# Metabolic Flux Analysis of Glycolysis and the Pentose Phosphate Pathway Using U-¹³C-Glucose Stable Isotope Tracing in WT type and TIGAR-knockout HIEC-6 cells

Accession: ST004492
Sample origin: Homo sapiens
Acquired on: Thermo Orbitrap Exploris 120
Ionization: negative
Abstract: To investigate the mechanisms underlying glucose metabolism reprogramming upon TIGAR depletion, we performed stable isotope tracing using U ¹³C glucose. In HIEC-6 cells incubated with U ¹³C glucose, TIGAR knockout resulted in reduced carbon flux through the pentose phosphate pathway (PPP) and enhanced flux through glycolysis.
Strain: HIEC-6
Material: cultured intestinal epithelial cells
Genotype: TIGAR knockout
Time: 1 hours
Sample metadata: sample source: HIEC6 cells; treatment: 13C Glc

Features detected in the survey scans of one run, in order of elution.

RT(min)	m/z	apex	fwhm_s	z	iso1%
5.08	273.8831	2.2e5	6	-	-
5.08	304.9791	4.8e5	22	-	-
5.08	203.0231	2.2e5	15	-	-
5.10	236.9769	3.9e5	49	-	-
5.11	116.9725	4.4e5	2	-	-
5.12	118.9269	3.6e5	3	-	-
5.12	190.9860	2.4e5	4	-	-
5.12	117.9287	1.3e6	3	-	-
5.12	211.9292	2.1e5	8	-	-
5.13	158.9391	1.2e6	4	-	-
5.13	480.9850	3.1e5	8	-	-
5.13	168.9893	2.9e5	3	-	-
5.14	114.9341	6.2e5	4	-	-
5.14	283.0286	1.8e5	9	-	-
5.16	481.9827	4.6e5	8	-	-
5.16	190.9860	2.8e5	9	-	-
5.17	191.9839	6.9e5	4	-	-
5.17	116.9725	4.6e5	6	-	-
5.17	203.0230	2.4e5	7	-	-
5.17	158.9391	1.3e6	2	-	-
5.17	135.8948	5.7e5	3	-	-
5.18	117.9287	1.4e6	3	-	-
5.18	114.9341	6.7e5	5	-	-
5.19	346.0557	4.8e5	3	1	13
5.20	465.9812	2.5e5	4	-	-
5.20	466.9786	2.3e5	4	-	-
5.20	195.0510	1.8e5	3	-	-
5.21	361.9962	9.4e5	3	-	-
5.21	350.0404	7.9e5	4	1	11
5.21	635.1424	3.7e5	2	1	27
5.21	383.9782	3.6e5	4	-	-
5.21	679.1068	2.3e5	2	1	35
5.21	384.9770	2.1e5	3	-	-
5.21	406.0018	1.4e6	2	1	14
5.21	272.0888	1.2e6	2	1	10
5.21	362.9939	1.0e6	3	1	9
5.21	325.9909	9.3e5	2	1	6
5.21	288.0660	6.0e5	2	1	11
5.21	432.0435	4.0e5	4	1	15
5.21	254.0782	3.8e5	2	1	11
5.21	307.0743	2.3e5	2	-	-
5.21	154.0622	1.9e5	3	-	-
5.22	176.8956	6.4e5	2	-	-
5.22	363.9916	4.3e5	3	1	11
5.22	238.9128	3.8e5	4	-	-
5.22	316.8901	3.2e5	3	1	26
5.22	657.1249	2.9e5	2	1	26
5.22	232.9537	2.0e5	3	-	-
5.22	78.9590	4.8e5	4	-	-
5.22	99.0451	2.6e5	2	-	-
5.22	514.0465	2.0e5	4	1	20
5.22	385.9734	1.9e5	4	-	-
5.22	161.0455	8.7e5	2	1	7
5.22	176.8953	8.3e5	2	-	-
5.22	260.9708	3.4e5	2	-	-
5.23	158.9391	1.8e6	4	-	-
5.23	664.1175	6.8e5	2	1	25
5.23	118.9269	3.6e5	4	-	-
5.23	114.9493	3.2e5	3	-	-
5.24	136.8917	1.5e6	7	-	-
5.24	177.9031	2.9e5	30	-	-
5.24	132.9002	2.6e5	12	-	-
5.25	117.9288	1.3e6	2	-	-
5.26	114.9341	6.2e5	2	-	-
5.26	203.0230	2.5e5	4	-	-
5.27	270.0031	2.1e5	29	-	-
5.28	191.9839	7.1e5	9	-	-
5.29	562.0358	7.1e5	2	1	13
5.29	684.0841	5.5e5	2	1	20
5.29	644.0393	3.0e5	2	1	21
5.29	545.0706	5.4e5	3	-	-
5.29	183.9706	3.8e5	1	-	-
5.29	168.0276	3.3e5	1	-	-
5.29	744.1058	2.6e5	2	1	31
5.29	134.0472	2.1e5	5	-	-
5.29	719.0194	1.9e5	2	1	30
5.30	667.1186	2.1e5	3	1	23
5.30	184.9704	6.0e5	1	-	-
5.30	250.0309	3.8e5	1	-	-
5.30	238.9401	2.0e5	1	-	-
5.31	99.9258	1.2e6	1	-	-
5.31	318.0766	5.4e5	4	1	19
5.31	231.0986	1.7e6	1	1	10
5.31	201.9812	8.8e5	1	-	-
5.31	831.1377	6.5e5	2	1	29
5.31	149.0556	4.7e5	1	-	-
5.31	853.1189	4.4e5	2	1	30
5.31	418.0017	2.9e5	3	-	-
5.31	186.9770	2.9e5	2	-	-
5.31	809.1549	2.7e5	3	1	28
5.31	325.9909	2.4e5	2	-	-
5.31	316.0243	1.8e5	2	-	-
5.31	406.0018	5.7e5	3	1	13
5.31	209.9500	4.6e5	3	-	-
5.31	308.0988	4.0e5	2	-	-
5.31	263.9822	3.7e5	4	-	-
5.31	403.5556	3.5e5	2	1	39
5.31	98.9491	2.7e5	9	-	-
5.31	83.9307	2.6e5	1	-	-
5.31	866.0729	2.5e5	2	1	55
5.31	82.9541	1.9e5	4	-	-
5.31	331.0239	1.8e5	2	-	-
5.31	754.0330	1.7e5	3	-	-
5.32	215.9606	1.8e6	3	1	7
5.32	98.9392	1.5e6	2	-	-
5.32	359.0448	1.3e6	3	1	13
5.32	261.9867	1.1e6	3	-	-
5.32	138.9493	6.2e5	3	-	-
5.32	228.9607	5.7e5	3	-	-
5.32	228.9446	3.8e5	3	-	-
5.32	338.0664	3.7e5	3	-	-
5.32	132.9235	3.2e5	3	-	-
5.32	331.0082	2.9e5	2	-	-
5.32	196.8949	2.6e5	3	-	-
5.32	156.9599	2.5e5	3	-	-
5.32	187.1088	2.2e5	2	-	-
5.32	542.0423	2.0e5	3	-	-
5.32	201.9813	1.5e6	2	-	-
5.32	246.9712	1.5e6	3	-	-
5.32	243.9764	1.4e6	3	1	9
5.32	201.0710	1.4e6	3	-	-
5.32	262.9846	1.2e6	3	1	16
5.32	371.0006	1.2e6	3	-	-
5.32	225.9813	6.2e5	3	-	-
5.32	563.0153	5.4e5	2	1	19
5.32	244.9740	5.4e5	3	-	-
5.32	121.9704	4.9e5	3	-	-
5.32	225.9661	3.7e5	2	-	-
5.32	195.0510	3.2e5	4	-	-
5.32	373.0076	2.7e5	2	-	-
5.32	109.9340	2.5e5	2	-	-
5.32	574.9713	2.5e5	3	-	-
5.32	376.1013	2.4e5	2	-	-
5.32	265.1480	2.3e5	3	-	-
5.32	744.0074	2.3e5	2	1	72
5.32	332.8500	2.3e5	2	-	-
5.32	85.9388	2.2e5	2	-	-
5.32	216.9607	2.1e5	3	-	-
5.32	553.9875	2.1e5	2	-	-
5.32	154.9678	1.9e5	2	-	-
5.32	266.9090	1.8e5	3	-	-
5.32	199.9656	1.8e5	3	-	-
5.32	302.0517	1.7e5	2	-	-
5.33	371.9983	1.5e6	3	-	-
5.33	166.9603	1.4e6	2	1	8
5.33	86.9543	1.1e6	2	-	-
5.33	150.0593	9.5e5	2	-	-
5.33	147.0430	6.2e5	2	-	-
5.33	540.0359	6.0e5	2	-	-
5.33	339.0696	5.6e5	3	-	-
5.33	528.0799	4.8e5	3	1	30
5.33	562.0177	4.8e5	2	-	-
5.33	323.9486	4.1e5	2	-	-
5.33	103.9494	3.9e5	3	-	-
5.33	198.9578	3.6e5	3	-	-
5.33	337.0504	3.5e5	3	-	-
5.33	113.0155	3.3e5	2	-	-
5.33	203.0741	2.7e5	1	-	-
5.33	187.9842	2.5e5	2	-	-
5.33	132.0488	2.4e5	2	-	-
5.33	187.9758	2.2e5	2	-	-
5.33	732.0515	2.0e5	3	1	38
5.33	575.9693	1.9e5	2	-	-
5.33	263.9934	1.8e5	2	-	-
5.33	210.9340	1.8e5	3	-	-
5.33	191.0197	1.6e6	2	1	9
5.33	203.0866	1.6e6	3	-	-
5.33	84.9387	1.6e6	3	-	-
5.33	98.0248	1.4e6	3	1	7
5.33	102.9320	7.7e5	3	-	-
5.33	541.0336	7.2e5	3	1	26
5.33	163.9657	7.0e5	3	-	-
5.33	137.9653	5.9e5	3	-	-
5.33	114.9493	4.6e5	7	-	-
5.33	140.9811	4.3e5	2	-	-
5.33	151.0627	4.2e5	2	-	-
5.33	372.9958	3.8e5	3	-	-
5.33	375.0188	3.1e5	2	-	-
5.33	552.9894	2.9e5	2	-	-
5.33	361.0515	2.7e5	3	-	-
5.33	113.9263	2.7e5	3	-	-
5.33	550.0619	2.5e5	3	1	51
5.33	85.0295	2.5e5	2	-	-
5.33	120.0316	2.4e5	38	-	-
5.33	133.0143	2.4e5	4	-	-
5.33	142.9442	2.3e5	2	-	-
5.33	765.9881	2.3e5	2	-	-
5.33	97.9313	2.3e5	2	-	-
5.33	112.0122	2.3e5	2	-	-
5.33	170.0346	2.1e5	3	-	-
5.33	331.0550	2.0e5	3	-	-
5.33	731.0528	1.8e5	2	-	-
5.33	766.9870	1.8e5	2	-	-
5.33	105.0661	1.8e5	2	-	-
5.33	217.9673	1.8e5	2	-	-
5.33	199.9865	1.8e5	3	-	-
5.34	88.0404	1.3e6	1	1	11
5.34	167.9669	1.2e6	1	1	12
5.34	218.0670	1.1e6	2	1	12
5.34	193.0264	7.8e5	2	-	-
5.34	307.1147	3.5e5	2	-	-
5.34	353.0369	2.7e5	2	-	-
5.34	543.0403	2.5e5	2	-	-
5.34	137.9865	2.4e5	2	-	-
5.34	384.9714	2.3e5	27	-	-
5.34	374.0053	2.3e5	3	-	-
5.34	111.0088	7.8e5	3	-	-
5.34	317.9922	4.3e5	2	-	-
5.34	168.9894	3.8e5	7	-	-
5.34	134.0364	2.6e5	1	-	-
5.34	200.0564	2.2e5	2	-	-
5.34	506.0856	2.2e5	3	-	-
5.34	178.8441	2.0e5	4	-	-
5.34	530.0864	1.9e5	3	-	-
5.34	442.0732	1.8e5	2	-	-
5.35	115.0037	7.8e5	2	-	-
5.35	173.0091	5.6e5	2	-	-
5.35	218.9422	4.3e5	7	-	-
5.35	310.0715	2.8e5	3	-	-
5.35	130.0874	2.7e5	11	-	-
5.35	180.8421	1.9e5	4	-	-
5.35	301.0653	1.1e6	2	1	12
5.35	125.9653	7.5e5	1	-	-
5.35	71.0138	3.1e5	3	-	-
5.35	327.0291	2.1e5	2	-	-
5.35	114.0196	2.1e5	4	-	-
5.35	253.9875	2.0e5	4	-	-
5.36	143.9759	8.0e5	2	1	9
5.36	192.9114	6.4e5	2	-	-
5.36	135.0403	4.6e5	2	-	-
5.36	336.0010	4.1e5	2	-	-
5.36	357.9828	3.5e5	2	-	-
5.36	356.9849	3.0e5	2	-	-
5.36	335.0031	2.9e5	2	-	-
5.36	323.0473	2.5e5	2	-	-
5.36	549.0000	1.9e5	1	-	-
5.36	248.9689	1.8e6	4	1	7
5.36	231.9556	3.3e5	2	-	-
5.36	250.0309	3.2e5	3	-	-
5.36	287.0497	3.1e5	2	-	-
5.36	202.0263	2.4e5	43	-	-
5.36	426.1617	3.9e5	3	-	-
5.36	249.9665	3.8e5	3	-	-
5.36	199.8510	2.3e5	5	-	-
5.37	247.9711	9.2e5	4	-	-
5.37	114.9341	6.5e5	2	-	-
5.37	316.8901	4.9e5	3	1	23
5.37	325.0246	2.0e5	2	-	-
5.37	158.9391	1.4e6	3	-	-
5.37	176.8953	9.4e5	1	-	-
5.37	214.8593	3.9e5	7	-	-
5.37	340.9263	1.9e5	2	-	-
5.38	238.9128	3.8e5	4	-	-
5.38	225.0993	3.3e5	2	-	-
5.39	117.9287	1.6e6	2	-	-
5.39	236.9528	7.2e5	5	-	-
5.39	177.9031	3.8e5	5	-	-
5.39	132.9002	3.4e5	11	-	-
5.39	236.0152	2.1e5	4	-	-
5.39	231.0623	3.6e5	2	1	12
5.39	273.8831	2.8e5	15	-	-
5.40	192.9114	1.1e6	4	-	-
5.40	304.9790	4.4e5	12	-	-
5.40	203.0230	2.6e5	6	-	-
5.40	261.0728	2.1e5	2	-	-
5.40	176.8953	1.1e6	4	-	-
5.40	114.9341	7.1e5	4	-	-
5.42	201.0255	1.8e6	14	-	-
5.42	118.9269	4.1e5	4	-	-
5.42	146.0459	5.7e5	4	-	-
5.43	190.9860	2.2e5	5	-	-
5.44	192.9114	1.0e6	1	-	-
5.44	158.9391	1.2e6	3	-	-
5.44	114.9341	7.1e5	1	-	-
5.44	191.9839	6.4e5	6	-	-
5.45	236.9528	7.2e5	7	-	-
5.45	211.9292	2.2e5	4	-	-
5.45	317.9768	2.1e5	10	-	-
5.45	334.1257	1.9e5	4	-	-
5.45	136.8917	1.8e6	6	-	-
5.45	114.9341	6.5e5	6	-	-
5.46	305.0231	1.7e5	10	-	-
5.46	480.9850	1.8e5	8	-	-
5.47	118.9269	4.3e5	5	-	-
5.47	188.0565	5.0e5	2	1	10
5.47	203.0231	2.4e5	12	-	-
5.47	399.9796	1.8e5	9	-	-
5.48	99.9257	4.0e5	1	-	-
5.48	481.9828	2.6e5	9	-	-
5.48	235.9790	1.9e5	18	-	-
5.49	99.9258	2.8e5	1	-	-
5.50	192.9114	1.0e6	2	-	-
5.50	160.0615	3.4e5	2	1	9
5.50	88.0404	3.8e5	2	-	-
5.50	273.9661	3.2e5	2	-	-
5.50	130.0510	3.4e5	2	-	-
5.50	114.0197	3.1e5	2	-	-
5.51	192.9114	1.0e6	2	-	-
5.51	191.9839	6.7e5	5	-	-
5.51	136.8917	1.8e6	2	-	-
5.51	235.9796	1.7e5	1	-	-
5.52	176.8953	9.8e5	4	-	-
5.52	135.8948	6.6e5	12	-	-
5.53	117.9287	1.3e6	2	-	-
5.53	176.8955	8.1e5	2	-	-
5.53	99.0088	4.1e5	2	-	-
5.53	174.0164	2.4e5	2	-	-
5.54	216.9446	7.6e5	2	1	5
5.54	191.9838	7.0e5	4	-	-
5.54	96.9696	5.6e5	2	-	-
5.54	192.9114	9.6e5	1	-	-
5.54	177.9031	2.8e5	3	-	-
5.55	480.1835	6.4e5	3	1	21
5.55	172.0007	2.2e5	1	-	-
5.55	158.9391	1.8e6	5	-	-
5.55	78.9590	1.2e6	1	-	-
5.55	132.9002	3.5e5	6	-	-
5.56	135.8948	7.7e5	2	1	7
5.56	710.0611	2.7e5	3	1	19
5.56	273.9418	2.6e5	2	-	-
5.56	732.0423	2.4e5	3	1	23
5.56	644.0306	2.4e5	2	-	-
5.56	200.8512	2.0e5	2	-	-
5.56	201.0255	1.1e6	1	-	-
5.56	705.9995	7.9e5	1	1	35
5.56	611.0910	7.6e5	2	-	-
5.56	302.5335	7.6e5	2	2	20
5.56	218.8519	7.4e5	2	1	6
5.56	199.8510	7.0e5	2	-	-
5.56	662.9920	5.3e5	2	1	38
5.56	650.0381	4.7e5	3	1	21
5.56	114.9493	4.3e5	4	-	-
5.56	563.0686	2.8e5	2	1	24
5.56	634.5336	2.6e5	2	2	79
5.56	198.8932	2.3e5	2	-	-
5.56	120.0316	1.9e5	4	-	-
5.56	617.1113	1.8e5	2	-	-
5.56	215.8595	1.8e5	3	-	-
5.57	78.9590	1.7e6	2	-	-
5.57	193.9033	1.7e6	1	-	-
5.57	349.9033	1.6e6	2	1	16
5.57	214.8593	1.4e6	3	-	-
5.57	178.8843	1.3e6	2	-	-
5.57	172.0008	1.3e6	2	-	-
5.57	269.9316	9.8e5	2	-	-
5.57	197.8950	7.6e5	2	1	15
5.57	268.9160	7.1e5	2	-	-
5.57	222.9016	6.7e5	2	-	-
5.57	197.9027	6.1e5	2	-	-
5.57	345.0088	5.4e5	2	-	-
5.57	253.9155	5.2e5	1	-	-
5.57	270.9228	4.9e5	2	-	-
5.57	111.0200	4.8e5	2	-	-
5.57	235.9049	4.3e5	2	-	-
5.57	494.0470	4.2e5	2	-	-
5.57	801.0646	4.2e5	2	1	29
5.57	661.9939	4.2e5	2	-	-
5.57	634.0763	3.5e5	2	1	18
5.57	164.9050	3.3e5	2	-	-
5.57	159.9392	3.2e5	5	-	-
5.57	358.9476	2.8e5	2	-	-
5.57	823.0467	2.7e5	2	1	19
5.57	194.9004	2.6e5	2	1	19
5.57	259.0224	2.6e5	2	-	-
5.57	289.9367	2.3e5	2	-	-
5.57	634.0345	2.0e5	2	-	-
5.57	145.0142	1.8e5	2	-	-
5.57	628.5582	1.8e5	2	-	-
5.57	744.9955	3.3e5	3	1	37
5.57	101.0244	3.0e5	2	-	-
5.57	743.9975	2.7e5	3	-	-
5.57	100.9336	2.0e5	3	-	-
5.57	316.7791	1.7e5	2	-	-
5.58	99.9257	3.7e5	5	-	-
5.58	200.9497	2.6e5	2	-	-
5.58	218.8580	1.7e5	3	-	-
5.58	135.8948	7.8e5	5	-	-
5.58	137.8919	3.1e5	18	-	-
5.59	238.9128	1.8e5	5	-	-
5.59	272.8832	1.5e6	5	-	-
5.59	117.9287	1.4e6	3	-	-
5.59	201.0255	9.9e5	5	-	-
5.59	114.9341	6.3e5	4	-	-
5.60	176.8953	9.7e5	3	-	-
5.60	191.9838	7.4e5	1	1	8
5.60	118.9269	3.6e5	5	-	-
5.60	300.0490	1.9e5	3	-	-
5.61	117.9287	1.5e6	2	-	-
5.61	192.9114	1.0e6	3	-	-
5.61	190.9860	2.6e5	12	-	-
5.61	318.0611	2.2e5	2	-	-
5.62	481.9828	2.1e5	4	-	-
5.62	191.9839	7.5e5	3	-	-
5.62	211.9292	2.1e5	4	-	-
5.62	399.9796	2.0e5	4	-	-
5.63	158.9391	1.1e6	2	-	-
5.63	114.9341	6.6e5	3	-	-
5.63	174.0408	2.2e5	2	-	-
5.64	236.9713	1.3e6	18	-	-
5.64	192.9114	1.0e6	1	-	-
